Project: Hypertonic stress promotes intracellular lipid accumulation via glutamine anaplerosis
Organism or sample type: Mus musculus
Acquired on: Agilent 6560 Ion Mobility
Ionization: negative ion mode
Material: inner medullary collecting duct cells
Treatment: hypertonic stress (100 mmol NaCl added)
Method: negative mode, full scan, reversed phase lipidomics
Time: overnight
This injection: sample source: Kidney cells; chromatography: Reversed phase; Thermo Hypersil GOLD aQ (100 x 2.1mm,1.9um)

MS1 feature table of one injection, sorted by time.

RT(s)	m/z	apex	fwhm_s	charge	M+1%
409	267.2327	1.3e4	8	-	-
409	391.0096	9.1e3	10	-	-
409	327.0046	7.6e3	40	-	-
410	286.9999	1.0e4	41	-	-
410	276.9992	8.7e3	6	-	-
411	427.0156	8.0e3	129	-	-
411	254.9961	8.0e3	21	-	-
412	375.0048	9.2e3	23	-	-
413	475.0210	8.3e3	11	-	-
415	336.9985	7.9e3	10	-	-
416	242.9896	9.4e3	57	-	-
416	623.0317	8.1e3	169	-	-
416	180.9905	7.5e3	89	-	-
417	387.0189	9.4e3	6	-	-
418	437.3035	1.0e4	10	-	-
418	305.0084	8.6e3	29	-	-
419	303.0033	9.0e3	47	-	-
420	276.9966	9.1e3	12	-	-
420	304.9980	8.5e3	22	-	-
420	429.0165	7.9e3	116	-	-
422	263.0025	8.3e3	31	-	-
423	580.3983	1.2e4	10	-	-
423	379.0097	8.3e3	44	-	-
424	283.0052	8.9e3	26	-	-
426	226.9965	1.2e4	275	-	-
426	254.9881	9.5e3	23	-	-
429	274.9998	9.8e3	43	-	-
429	359.0038	9.6e3	130	-	-
429	296.9975	8.7e3	8	-	-
429	252.9910	7.5e3	124	-	-
430	319.0025	1.2e4	42	-	-
430	281.0004	1.1e4	33	-	-
430	313.0782	1.0e4	7	-	-
430	331.0035	9.8e3	43	-	-
430	325.0049	7.7e3	21	-	-
430	345.0065	7.6e3	11	-	-
430	231.0038	7.6e3	32	-	-
431	369.0035	9.8e3	20	-	-
431	321.0080	9.2e3	154	-	-
431	297.0022	8.8e3	34	-	-
431	292.9999	8.7e3	22	-	-
432	242.9875	8.6e3	6	-	-
432	230.9875	8.2e3	20	-	-
432	219.0043	7.9e3	98	-	-
434	638.5773	9.0e3	7	-	-
434	415.2867	8.9e3	8	-	-
435	419.0135	8.5e3	71	-	-
436	394.3332	1.2e4	8	-	-
436	483.0123	1.0e4	8	-	-
437	551.4674	9.6e3	25	-	-
437	329.0060	8.9e3	108	-	-
437	299.1496	8.3e3	65	-	-
437	407.0113	7.8e3	101	-	-
438	329.1602	1.2e4	28	-	-
438	111.0450	9.6e3	32	-	-
438	127.0399	9.1e3	34	-	-
438	411.3477	8.9e3	28	-	-
438	453.3944	7.9e3	33	-	-
439	643.0338	9.9e3	170	-	-
439	231.0872	9.9e3	32	-	-
439	785.0468	8.4e3	30	-	-
440	173.0453	1.5e4	30	-	-
440	271.1909	7.9e3	255	-	-
440	327.2530	7.8e3	71	-	-
441	361.0129	8.6e3	8	-	-
441	439.3782	7.8e3	23	-	-
442	158.9768	7.9e3	20	-	-
444	325.0024	8.1e3	31	-	-
445	691.6058	1.7e4	8	1	40
445	337.0085	8.7e3	59	-	-
446	583.0327	9.0e3	14	-	-
446	425.0149	8.4e3	108	-	-
447	633.0323	1.0e4	108	-	-
447	525.0234	9.2e3	111	-	-
447	503.0201	9.1e3	174	-	-
447	305.0082	8.3e3	15	-	-
447	287.0121	7.9e3	7	-	-
448	283.2618	1.6e4	6	-	-
448	259.1181	8.4e3	36	-	-
448	855.0505	7.9e3	174	-	-
448	327.0105	7.8e3	12	-	-
449	1094.9299	9.6e3	102	-	-
449	639.0348	9.5e3	120	-	-
449	699.0383	8.7e3	150	-	-
449	267.0061	7.8e3	19	-	-
449	263.0111	7.7e3	14	-	-
450	155.0712	1.2e4	26	-	-
450	399.0129	1.1e4	49	-	-
450	467.0166	1.0e4	174	-	-
450	365.0153	9.3e3	15	-	-
450	315.1445	9.1e3	25	-	-
450	535.0222	8.9e3	57	-	-
450	345.1553	8.8e3	25	-	-
450	847.0520	8.4e3	114	-	-
450	813.0491	8.2e3	165	-	-
450	293.1772	8.0e3	22	-	-
450	487.2524	7.9e3	10	-	-
451	265.1477	1.8e4	10	-	-
451	788.5440	1.7e4	170	-	-
451	299.2591	1.6e4	9	-	-
